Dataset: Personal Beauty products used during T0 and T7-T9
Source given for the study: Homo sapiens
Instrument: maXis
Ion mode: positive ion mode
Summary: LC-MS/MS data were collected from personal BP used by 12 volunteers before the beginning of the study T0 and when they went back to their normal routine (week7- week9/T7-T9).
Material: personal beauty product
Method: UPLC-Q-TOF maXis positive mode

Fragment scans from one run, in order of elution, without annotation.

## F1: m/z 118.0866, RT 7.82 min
(75.0930, 30%),
(101.9396, 24%),
(118.0891, 100%)

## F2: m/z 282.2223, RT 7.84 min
(119.0891, 8%),
(134.0971, 12%),
(135.0968, 10%),
(139.1544, 7%),
(177.1575, 12%),
(238.1638, 11%),
(244.8368, 8%),
(282.2211, 100%)

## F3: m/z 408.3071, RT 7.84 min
(81.0163, 34%),
(117.0585, 32%),
(123.1188, 33%),
(156.1465, 34%),
(180.0908, 36%),
(190.9204, 34%),
(196.1251, 55%),
(197.1258, 34%),
(206.1560, 46%),
(216.9229, 30%),
(221.1758, 100%),
(236.1585, 62%),
(250.1772, 46%),
(267.1738, 29%),
(290.9569, 31%),
(361.3303, 32%),
(362.3059, 30%),
(364.0411, 34%)

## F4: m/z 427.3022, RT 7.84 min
(141.0959, 17%),
(157.1069, 25%),
(212.9011, 15%),
(215.8672, 12%),
(289.0948, 19%),
(293.0291, 35%),
(342.7047, 14%),
(346.1802, 26%),
(371.0270, 21%),
(393.2382, 18%),
(393.3565, 23%),
(409.9378, 21%),
(410.6546, 28%),
(425.2908, 20%),
(427.3014, 100%)

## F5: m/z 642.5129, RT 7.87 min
(127.1461, 69%),
(133.0894, 58%),
(144.9833, 56%),
(233.0192, 58%),
(270.9958, 49%),
(297.8574, 59%),
(309.9135, 53%),
(336.9291, 59%),
(338.1052, 52%),
(370.2730, 51%),
(396.2717, 49%),
(397.8841, 57%),
(415.2642, 58%),
(447.0272, 79%),
(521.8192, 47%),
(540.6369, 46%),
(577.0972, 68%),
(642.5155, 100%)

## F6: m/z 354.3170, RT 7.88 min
(131.0903, 21%),
(141.9853, 24%),
(147.0806, 20%),
(201.1714, 29%),
(202.8328, 33%),
(218.9186, 22%),
(256.0553, 22%),
(257.0616, 23%),
(288.9260, 38%),
(299.1043, 25%),
(303.2755, 23%),
(313.2875, 24%),
(314.2968, 26%),
(331.3016, 100%),
(338.3503, 24%),
(352.1165, 22%),
(352.3922, 27%),
(354.3212, 39%)

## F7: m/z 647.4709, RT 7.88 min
(133.0849, 16%),
(177.1073, 11%),
(226.9565, 9%),
(264.8944, 10%),
(274.1962, 14%),
(301.2087, 12%),
(318.8207, 9%),
(365.1346, 13%),
(395.0856, 9%),
(404.9821, 9%),
(408.8882, 11%),
(416.3468, 13%),
(475.5634, 9%),
(481.2422, 8%),
(510.4651, 10%),
(556.6976, 10%),
(645.4756, 11%),
(647.4640, 100%)

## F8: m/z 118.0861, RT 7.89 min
(100.0715, 17%),
(118.0857, 100%)

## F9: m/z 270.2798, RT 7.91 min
(80.9466, 72%),
(138.1013, 86%),
(147.8098, 37%),
(173.1010, 93%),
(189.1065, 67%),
(206.0136, 100%),
(228.1772, 70%),
(229.2145, 77%),
(246.9663, 74%),
(253.0992, 67%)

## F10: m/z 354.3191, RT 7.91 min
(99.0628, 54%),
(100.0636, 34%),
(117.0716, 25%),
(120.0762, 35%),
(147.1290, 26%),
(163.1215, 37%),
(195.2076, 38%),
(207.1136, 32%),
(221.1452, 37%),
(293.2575, 27%),
(310.3655, 48%),
(329.2919, 34%),
(331.1343, 31%),
(331.2190, 28%),
(331.3037, 100%),
(337.2799, 26%),
(352.3973, 75%),
(354.3167, 78%)

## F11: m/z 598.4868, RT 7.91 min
(85.1072, 30%),
(89.0567, 27%),
(178.1116, 27%),
(249.1518, 23%),
(268.7296, 23%),
(301.2055, 16%),
(307.7269, 17%),
(371.2190, 27%),
(416.7284, 23%),
(431.0783, 16%),
(443.7342, 16%),
(482.3159, 17%),
(504.8574, 28%),
(561.3748, 22%),
(581.4522, 43%),
(582.4533, 18%),
(593.4261, 22%),
(598.4883, 100%)

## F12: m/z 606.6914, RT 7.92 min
(133.0896, 26%),
(193.8905, 28%),
(218.1605, 39%),
(251.1516, 31%),
(299.1045, 32%),
(299.3521, 32%),
(333.2576, 28%),
(413.1082, 27%),
(499.0450, 33%),
(503.3175, 28%),
(600.1274, 26%),
(603.3363, 39%),
(603.4452, 98%),
(603.5414, 32%),
(603.9127, 26%),
(604.4415, 68%),
(604.5773, 33%),
(606.6902, 100%)

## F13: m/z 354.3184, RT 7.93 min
(90.9730, 74%),
(97.0499, 35%),
(99.0638, 45%),
(121.0695, 45%),
(140.0636, 33%),
(147.0831, 44%),
(203.0085, 39%),
(245.2385, 46%),
(258.1593, 48%),
(293.1724, 33%),
(295.2866, 38%),
(299.1217, 62%),
(313.3038, 37%),
(315.1504, 29%),
(333.3120, 36%),
(349.3132, 32%),
(352.3928, 46%),
(354.3230, 100%)

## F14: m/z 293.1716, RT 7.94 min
(90.9778, 41%),
(105.0033, 33%),
(107.9614, 15%),
(157.0497, 45%),
(161.9050, 5%),
(203.0965, 32%),
(203.9642, 15%),
(204.1005, 49%),
(204.1715, 23%),
(211.8467, 40%),
(211.9451, 31%),
(213.0783, 48%),
(216.9875, 34%),
(249.2020, 30%),
(268.9089, 36%),
(277.1273, 35%),
(293.1734, 100%)

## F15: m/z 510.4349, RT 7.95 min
(127.1485, 50%),
(133.0842, 73%),
(151.1200, 36%),
(155.1768, 76%),
(181.9499, 31%),
(184.8900, 31%),
(208.8940, 32%),
(248.1308, 36%),
(283.1799, 53%),
(337.8167, 32%),
(355.8081, 38%),
(360.8357, 32%),
(430.4304, 38%),
(441.1164, 37%),
(493.4121, 94%),
(493.4824, 32%),
(494.4136, 100%),
(508.5671, 34%)

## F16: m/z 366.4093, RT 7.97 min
(117.0909, 4%),
(119.9738, 3%),
(133.0712, 1%),
(163.8052, 2%),
(168.0381, 2%),
(184.8846, 2%),
(239.8852, 2%),
(280.9129, 2%),
(286.2896, 3%),
(298.1768, 2%),
(312.3122, 2%),
(324.3250, 3%),
(326.6959, 4%),
(345.0274, 2%),
(353.9992, 2%),
(362.1738, 2%),
(364.3904, 2%),
(366.4081, 100%)

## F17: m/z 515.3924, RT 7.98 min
(133.0895, 12%),
(184.8846, 19%),
(200.8501, 20%),
(233.2137, 15%),
(248.1242, 23%),
(264.1347, 15%),
(267.1318, 20%),
(270.7539, 13%),
(294.9928, 12%),
(341.7230, 19%),
(373.1633, 21%),
(378.9112, 11%),
(381.2289, 17%),
(400.2274, 15%),
(405.2343, 15%),
(454.1889, 12%),
(511.2965, 13%),
(515.3890, 100%)

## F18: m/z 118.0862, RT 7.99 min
(116.6460, 24%),
(118.0885, 100%)

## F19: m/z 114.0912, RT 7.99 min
(114.0895, 100%)

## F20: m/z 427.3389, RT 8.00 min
(174.8288, 6%),
(184.8845, 9%),
(206.9246, 8%),
(229.9915, 7%),
(267.8893, 6%),
(287.1343, 5%),
(297.9021, 5%),
(299.1146, 8%),
(302.8083, 7%),
(333.0396, 7%),
(334.7033, 11%),
(359.2286, 11%),
(389.1765, 9%),
(398.8246, 8%),
(425.1875, 4%),
(427.3386, 100%)

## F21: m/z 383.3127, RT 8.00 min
(204.0265, 15%),
(214.2584, 13%),
(216.8937, 21%),
(216.9288, 12%),
(233.8911, 14%),
(233.9610, 11%),
(248.9383, 19%),
(261.1929, 23%),
(263.0178, 15%),
(296.3339, 17%),
(297.3328, 15%),
(335.8755, 12%),
(354.1038, 16%),
(359.3379, 13%),
(364.3106, 17%),
(378.9381, 11%),
(381.3268, 16%),
(383.3152, 100%)

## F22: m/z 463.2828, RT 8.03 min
(95.0044, 16%),
(137.8280, 29%),
(140.0707, 49%),
(147.1193, 46%),
(161.0309, 39%),
(191.0992, 14%),
(213.1287, 37%),
(216.9319, 31%),
(226.9536, 32%),
(227.1447, 100%),
(239.1560, 48%),
(257.1796, 43%),
(322.8053, 27%),
(369.8795, 35%),
(375.8835, 34%),
(410.3530, 34%),
(449.3799, 35%),
(450.3839, 29%)

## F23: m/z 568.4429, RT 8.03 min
(127.1462, 20%),
(147.9500, 13%),
(177.1127, 11%),
(205.1527, 21%),
(216.9260, 14%),
(242.8441, 14%),
(249.8552, 12%),
(269.1012, 15%),
(286.2829, 21%),
(296.2644, 12%),
(299.1457, 12%),
(330.9534, 13%),
(401.9834, 16%),
(523.4240, 14%),
(529.1796, 12%),
(549.4697, 14%),
(566.5443, 27%),
(568.4449, 100%)

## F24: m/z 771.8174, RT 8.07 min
(140.0704, 5%),
(213.7749, 5%),
(220.9467, 6%),
(226.9442, 4%),
(238.1329, 4%),
(255.1586, 5%),
(354.4026, 6%),
(358.7761, 4%),
(366.4032, 5%),
(368.2327, 4%),
(368.4249, 100%),
(369.4301, 31%),
(370.4287, 7%),
(394.1451, 6%),
(431.3828, 4%),
(537.8434, 4%),
(574.3395, 4%),
(771.8158, 6%)

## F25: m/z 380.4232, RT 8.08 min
(131.0878, 29%),
(269.8578, 3%),
(298.1248, 22%),
(316.9239, 35%),
(319.8860, 28%),
(321.2350, 36%),
(337.1660, 17%),
(340.3860, 27%),
(341.6856, 33%),
(380.4245, 100%)

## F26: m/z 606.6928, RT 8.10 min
(216.9288, 9%),
(236.9015, 17%),
(298.3586, 24%),
(318.0862, 24%),
(354.4110, 19%),
(368.2560, 21%),
(368.4211, 22%),
(480.9673, 15%),
(496.1353, 17%),
(508.9658, 14%),
(600.8381, 13%),
(604.4603, 12%),
(604.4984, 15%),
(606.6910, 100%)

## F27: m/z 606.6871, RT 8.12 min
(298.3550, 14%),
(337.2466, 6%),
(342.7708, 12%),
(354.4029, 7%),
(354.7136, 10%),
(367.1618, 9%),
(368.4314, 11%),
(379.9215, 11%),
(381.2984, 17%),
(393.0410, 16%),
(430.6898, 20%),
(430.9043, 7%),
(489.8848, 14%),
(502.2782, 14%),
(603.4380, 9%),
(604.2636, 7%),
(604.4044, 9%),
(606.6896, 100%)

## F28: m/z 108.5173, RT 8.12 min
(89.8199, 7%),
(98.5183, 88%),
(100.5114, 100%)

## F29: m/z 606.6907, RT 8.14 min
(231.0568, 11%),
(298.3485, 8%),
(324.9372, 9%),
(328.8334, 9%),
(354.4160, 9%),
(356.4080, 9%),
(358.8215, 12%),
(412.8207, 11%),
(485.7091, 12%),
(487.7442, 10%),
(529.4076, 7%),
(530.7212, 12%),
(558.6406, 9%),
(573.3636, 7%),
(587.0493, 10%),
(603.4068, 9%),
(604.4346, 9%),
(606.6862, 100%)

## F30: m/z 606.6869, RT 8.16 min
(132.9862, 12%),
(262.8533, 16%),
(274.0906, 21%),
(296.3325, 12%),
(298.3379, 24%),
(298.8050, 17%),
(304.8283, 19%),
(330.9276, 14%),
(336.9181, 14%),
(338.8256, 12%),
(350.8527, 18%),
(354.4086, 17%),
(540.6876, 20%),
(571.3519, 12%),
(572.3740, 13%),
(603.4185, 13%),
(604.4644, 13%),
(606.6874, 100%)

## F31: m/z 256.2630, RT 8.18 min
(85.0998, 5%),
(91.0601, 7%),
(97.1044, 6%),
(131.1061, 8%),
(152.1676, 8%),
(173.1216, 9%),
(187.1103, 4%),
(192.8784, 5%),
(209.1295, 6%),
(218.9214, 5%),
(224.2064, 7%),
(227.1421, 5%),
(232.0370, 5%),
(238.2625, 4%),
(239.1619, 3%),
(243.0142, 6%),
(251.9142, 4%),
(256.2625, 100%)

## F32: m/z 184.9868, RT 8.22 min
(97.0497, 49%),
(98.0984, 44%),
(119.9780, 62%),
(125.9719, 40%),
(143.9581, 44%),
(161.9730, 100%),
(168.9177, 46%),
(174.8286, 13%),
(180.0053, 39%),
(184.9843, 50%)

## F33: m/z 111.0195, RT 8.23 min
(86.9733, 86%),
(98.0060, 85%),
(99.0142, 69%),
(99.8826, 15%),
(100.0178, 100%),
(107.0132, 86%)

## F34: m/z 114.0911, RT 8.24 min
(96.0789, 22%),
(110.5149, 25%),
(114.0910, 100%)

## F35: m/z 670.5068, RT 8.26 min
(87.0458, 62%),
(133.0879, 80%),
(140.0638, 80%),
(142.0116, 61%),
(211.2455, 93%),
(240.1103, 78%),
(245.1392, 78%),
(298.2802, 64%),
(302.2003, 100%),
(329.3102, 56%),
(331.2070, 75%),
(360.2624, 78%),
(376.9407, 59%),
(487.3241, 70%),
(628.9017, 62%),
(629.5449, 59%),
(668.4824, 67%),
(670.5114, 93%)

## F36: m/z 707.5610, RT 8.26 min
(99.1193, 63%),
(117.0953, 95%),
(195.9724, 54%),
(229.0973, 78%),
(265.2574, 62%),
(282.1508, 78%),
(312.2810, 80%),
(341.8018, 100%),
(346.7841, 63%),
(446.2593, 56%),
(456.2042, 54%),
(457.8150, 72%),
(525.0952, 52%),
(597.3748, 72%),
(632.3614, 56%),
(699.0472, 70%),
(705.4738, 60%),
(707.5580, 69%)

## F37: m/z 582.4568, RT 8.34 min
(117.0972, 52%),
(133.0871, 56%),
(184.8925, 40%),
(265.2503, 36%),
(270.1455, 43%),
(311.2167, 54%),
(353.1541, 45%),
(358.2909, 33%),
(382.7400, 35%),
(401.1424, 34%),
(525.4175, 37%),
(537.5120, 41%),
(556.7159, 37%),
(558.4904, 45%),
(565.4653, 49%),
(579.2961, 36%),
(580.6318, 49%),
(582.4565, 100%)

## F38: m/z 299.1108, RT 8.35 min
(184.8913, 24%),
(187.2027, 8%),
(189.1283, 12%),
(192.8672, 8%),
(207.1675, 14%),
(233.8908, 9%),
(235.8926, 8%),
(240.2421, 9%),
(255.9754, 12%),
(256.9528, 11%),
(257.0580, 12%),
(258.2547, 25%),
(271.0839, 13%),
(283.1861, 12%),
(294.7192, 8%),
(297.2343, 18%),
(297.2947, 10%),
(299.1096, 100%)

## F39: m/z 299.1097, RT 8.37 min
(82.9476, 15%),
(95.0876, 17%),
(184.8955, 12%),
(213.8826, 12%),
(218.8949, 12%),
(239.2479, 20%),
(244.2088, 6%),
(251.9046, 13%),
(252.8754, 12%),
(256.9211, 20%),
(257.2526, 11%),
(262.8983, 15%),
(283.1896, 16%),
(294.9344, 18%),
(297.2487, 12%),
(299.1096, 100%)

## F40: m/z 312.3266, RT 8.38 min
(90.9767, 11%),
(109.0297, 12%),
(123.0832, 21%),
(128.9615, 11%),
(138.9106, 14%),
(168.0404, 10%),
(240.1775, 16%),
(242.8561, 18%),
(244.8460, 11%),
(255.0858, 15%),
(274.9140, 17%),
(292.8759, 6%),
(303.7255, 16%),
(312.3278, 100%)

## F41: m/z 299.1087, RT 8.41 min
(133.9348, 23%),
(165.0925, 32%),
(184.8844, 42%),
(184.9250, 21%),
(215.8905, 21%),
(235.8928, 26%),
(240.1961, 26%),
(258.8846, 23%),
(271.0776, 16%),
(275.9171, 24%),
(296.0007, 22%),
(299.1085, 100%)

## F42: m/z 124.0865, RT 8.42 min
(82.1168, 2%),
(90.0103, 21%),
(105.9668, 18%),
(111.9679, 14%),
(124.0857, 100%)

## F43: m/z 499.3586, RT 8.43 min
(140.0649, 18%),
(168.0404, 16%),
(231.8703, 14%),
(235.1665, 11%),
(252.8680, 11%),
(284.8211, 24%),
(290.8313, 15%),
(304.0720, 14%),
(327.2994, 10%),
(353.8529, 13%),
(362.9304, 16%),
(401.2417, 12%),
(424.7568, 11%),
(428.7363, 14%),
(475.3938, 10%),
(479.3073, 12%),
(479.3769, 14%),
(499.3565, 100%)

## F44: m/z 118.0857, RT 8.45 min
(95.5184, 13%),
(97.5989, 5%),
(118.0863, 100%)

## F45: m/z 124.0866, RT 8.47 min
(123.0998, 13%),
(124.0337, 6%),
(124.0514, 8%),
(124.0872, 100%)

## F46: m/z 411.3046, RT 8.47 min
(107.9674, 98%),
(241.0594, 100%),
(302.8253, 72%),
(312.7933, 79%),
(318.8204, 68%),
(352.1796, 72%),
(355.9015, 70%),
(357.2341, 42%),
(409.2778, 53%),
(409.3382, 45%),
(409.4629, 74%)

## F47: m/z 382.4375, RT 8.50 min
(82.0250, 78%),
(90.9805, 57%),
(159.0113, 74%),
(206.8987, 56%),
(274.3012, 100%),
(278.0079, 32%),
(315.0017, 79%),
(337.8455, 44%),
(377.3335, 19%),
(380.4176, 27%),
(382.4400, 51%)

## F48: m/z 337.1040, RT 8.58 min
(162.9030, 11%),
(198.8574, 34%),
(252.8112, 25%),
(257.2622, 24%),
(259.8932, 25%),
(264.1797, 24%),
(276.8722, 6%),
(294.9106, 35%),
(297.1715, 34%),
(298.3119, 40%),
(334.8050, 37%),
(335.2635, 41%),
(337.1031, 100%)

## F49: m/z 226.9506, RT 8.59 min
(100.1211, 55%),
(109.1003, 40%),
(115.9577, 36%),
(116.9467, 44%),
(117.9809, 42%),
(133.0734, 15%),
(140.9873, 50%),
(143.9612, 40%),
(158.9636, 53%),
(161.9756, 53%),
(177.1310, 32%),
(182.9755, 32%),
(195.1379, 43%),
(209.1554, 100%),
(210.1600, 37%)

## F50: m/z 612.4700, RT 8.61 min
(80.9465, 36%),
(109.1004, 36%),
(125.1299, 40%),
(185.8887, 40%),
(226.9744, 42%),
(264.8975, 41%),
(282.1636, 40%),
(283.2633, 42%),
(299.1027, 52%),
(327.2333, 41%),
(339.2833, 44%),
(369.7950, 37%),
(417.7960, 38%),
(454.7310, 41%),
(457.0189, 42%),
(609.7053, 44%),
(610.5352, 41%),
(612.4691, 100%)

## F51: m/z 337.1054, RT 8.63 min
(168.0329, 60%),
(170.0594, 51%),
(200.8587, 49%),
(226.2115, 47%),
(227.9130, 53%),
(252.9442, 45%),
(266.1867, 52%),
(299.1045, 32%),
(316.1464, 29%),
(337.1038, 100%)

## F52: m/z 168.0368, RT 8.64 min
(143.1295, 10%),
(151.0136, 100%),
(152.0158, 42%),
(153.1995, 33%),
(162.0366, 54%),
(168.0348, 59%)

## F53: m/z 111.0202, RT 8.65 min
(89.0042, 68%),
(96.0985, 100%),
(98.0080, 97%),
(98.9570, 62%),
(109.0237, 79%),
(109.0486, 22%),
(109.0631, 15%)

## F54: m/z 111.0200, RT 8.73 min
(88.9995, 89%),
(92.9481, 69%),
(93.9571, 100%),
(97.0105, 72%),
(97.9549, 26%),
(100.0119, 82%),
(101.1184, 15%),
(108.9138, 32%),
(111.0214, 79%)

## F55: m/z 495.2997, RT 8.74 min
(168.0356, 7%),
(191.8944, 6%),
(210.1114, 8%),
(231.0210, 8%),
(232.9104, 8%),
(289.9071, 5%),
(326.8687, 8%),
(346.7803, 6%),
(357.9755, 7%),
(369.2378, 5%),
(380.7830, 7%),
(386.7025, 9%),
(405.7472, 5%),
(423.7177, 7%),
(424.0042, 6%),
(431.0703, 7%),
(434.7682, 8%),
(495.2993, 100%)

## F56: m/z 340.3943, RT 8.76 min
(93.0689, 6%),
(162.9083, 7%),
(194.8273, 6%),
(213.0928, 6%),
(242.8410, 7%),
(254.2549, 5%),
(255.9728, 6%),
(281.0829, 7%),
(293.6866, 7%),
(298.1494, 7%),
(298.3074, 6%),
(301.2124, 6%),
(311.7399, 6%),
(319.9400, 6%),
(320.9258, 5%),
(321.3141, 8%),
(333.7005, 6%),
(340.3944, 100%)

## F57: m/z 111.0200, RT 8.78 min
(89.0033, 38%),
(97.0072, 100%),
(98.0021, 27%),
(98.9609, 26%),
(100.0135, 21%),
(101.9617, 35%),
(106.0140, 64%),
(106.9680, 9%),
(107.0112, 29%),
(108.8535, 18%),
(109.0174, 47%),
(111.0213, 31%)

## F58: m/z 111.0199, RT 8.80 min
(87.0049, 36%),
(88.0017, 43%),
(97.0077, 61%),
(98.0080, 100%),
(98.9649, 21%),
(99.9470, 24%),
(100.0116, 91%),
(106.0141, 82%),
(109.0172, 95%),
(109.0382, 16%),
(111.0214, 48%)

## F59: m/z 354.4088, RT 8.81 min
(100.0755, 7%),
(182.8924, 8%),
(184.8928, 6%),
(210.9132, 7%),
(270.7049, 6%),
(272.2182, 6%),
(293.2847, 4%),
(295.0032, 5%),
(302.7913, 7%),
(307.2493, 5%),
(308.0408, 5%),
(310.8420, 6%),
(314.1983, 9%),
(330.8414, 7%),
(351.9414, 4%),
(352.3606, 13%),
(352.7437, 6%),
(354.4102, 100%)

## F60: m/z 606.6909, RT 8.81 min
(135.0855, 4%),
(184.8928, 4%),
(189.1256, 5%),
(273.0979, 4%),
(298.3488, 5%),
(299.3487, 4%),
(311.2943, 4%),
(325.2746, 5%),
(353.4086, 4%),
(364.1781, 4%),
(368.7946, 4%),
(371.2803, 5%),
(460.6817, 4%),
(503.6967, 4%),
(522.6376, 4%),
(576.4868, 7%),
(603.5121, 5%),
(606.6872, 100%)

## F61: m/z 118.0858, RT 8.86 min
(84.6785, 30%),
(108.5217, 34%),
(110.2412, 19%),
(118.0844, 100%)

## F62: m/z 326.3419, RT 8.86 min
(90.9767, 33%),
(156.0769, 47%),
(158.9696, 58%),
(176.9194, 38%),
(230.8665, 36%),
(233.8909, 48%),
(236.8738, 46%),
(243.8873, 37%),
(261.8944, 49%),
(263.8921, 38%),
(267.2647, 43%),
(279.9124, 46%),
(280.9059, 32%),
(281.8983, 48%),
(284.9185, 46%),
(286.9119, 37%),
(303.8849, 48%),
(326.3423, 100%)

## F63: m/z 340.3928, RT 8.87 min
(93.0707, 6%),
(100.0774, 5%),
(167.0704, 5%),
(184.8872, 4%),
(190.7804, 5%),
(192.1779, 6%),
(206.1361, 6%),
(221.2397, 5%),
(233.1407, 4%),
(244.8494, 6%),
(250.9341, 4%),
(277.7762, 5%),
(293.0973, 6%),
(303.9857, 4%),
(312.9695, 4%),
(321.3423, 4%),
(338.3745, 4%),
(340.3932, 100%)

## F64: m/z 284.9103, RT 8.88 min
(98.9589, 54%),
(149.9418, 82%),
(150.9977, 68%),
(162.0415, 85%),
(174.8630, 63%),
(207.8150, 65%),
(210.8899, 100%),
(218.9186, 61%),
(225.1124, 56%),
(228.8913, 57%),
(236.1219, 61%),
(240.8652, 56%),
(253.9030, 71%),
(261.8926, 85%),
(279.9079, 78%),
(281.0028, 70%),
(281.9025, 57%),
(283.1765, 57%)

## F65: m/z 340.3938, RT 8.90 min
(93.0688, 5%),
(105.0338, 7%),
(169.1713, 6%),
(171.9937, 3%),
(201.0475, 5%),
(213.2031, 6%),
(227.2143, 4%),
(258.1178, 4%),
(260.7627, 6%),
(294.3069, 6%),
(298.3137, 5%),
(299.1285, 5%),
(313.1314, 6%),
(317.1476, 4%),
(322.3518, 4%),
(338.1494, 7%),
(338.3285, 5%),
(340.3951, 100%)

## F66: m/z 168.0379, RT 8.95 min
(89.9104, 20%),
(105.9546, 21%),
(151.0142, 37%),
(168.0388, 100%)

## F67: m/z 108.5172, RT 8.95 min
(97.0067, 92%),
(99.5114, 100%),
(100.5094, 83%),
(103.3777, 77%),
(108.5168, 98%)

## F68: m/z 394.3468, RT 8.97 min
(133.0895, 11%),
(162.9031, 11%),
(172.1213, 10%),
(226.9510, 20%),
(232.1067, 13%),
(265.1533, 11%),
(287.0029, 10%),
(306.9006, 14%),
(322.2445, 12%),
(323.2497, 23%),
(323.8989, 11%),
(324.2640, 8%),
(350.7970, 11%),
(360.0316, 9%),
(367.2000, 12%),
(375.3052, 15%),
(377.3260, 13%),
(394.3483, 100%)

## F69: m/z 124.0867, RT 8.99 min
(123.0959, 8%),
(124.0337, 6%),
(124.0860, 100%),
(124.1064, 7%)

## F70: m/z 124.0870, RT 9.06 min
(123.0932, 13%),
(123.9605, 6%),
(124.0162, 6%),
(124.0406, 6%),
(124.0877, 100%)

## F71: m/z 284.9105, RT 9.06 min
(126.9916, 70%),
(157.0148, 57%),
(174.8707, 60%),
(192.8731, 85%),
(202.8782, 73%),
(210.8871, 64%),
(220.8664, 69%),
(230.8637, 52%),
(233.8933, 66%),
(235.8960, 55%),
(238.8886, 100%),
(240.8715, 54%),
(244.8868, 76%),
(260.8815, 81%),
(261.8937, 81%),
(262.8906, 70%),
(263.8907, 69%),
(279.9042, 78%)

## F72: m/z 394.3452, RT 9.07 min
(151.1078, 23%),
(175.9531, 14%),
(226.9482, 20%),
(235.0083, 14%),
(316.7546, 8%),
(322.2519, 8%),
(323.2555, 10%),
(377.3224, 18%),
(379.3138, 18%),
(380.2979, 21%),
(394.3459, 100%)

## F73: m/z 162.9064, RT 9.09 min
(79.0298, 5%),
(92.1104, 58%),
(114.9538, 44%),
(118.9547, 38%),
(123.0902, 34%),
(126.9602, 15%),
(146.9143, 41%),
(159.9806, 62%),
(162.9077, 100%)

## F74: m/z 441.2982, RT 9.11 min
(107.9699, 48%),
(184.8874, 73%),
(190.9042, 43%),
(190.9234, 23%),
(214.1505, 38%),
(234.9262, 27%),
(262.9085, 33%),
(273.1013, 27%),
(284.8250, 34%),
(306.3475, 47%),
(314.8647, 36%),
(315.1541, 33%),
(353.2331, 33%),
(356.8178, 30%),
(383.3281, 25%),
(392.7698, 24%),
(439.3731, 27%),
(441.3018, 100%)
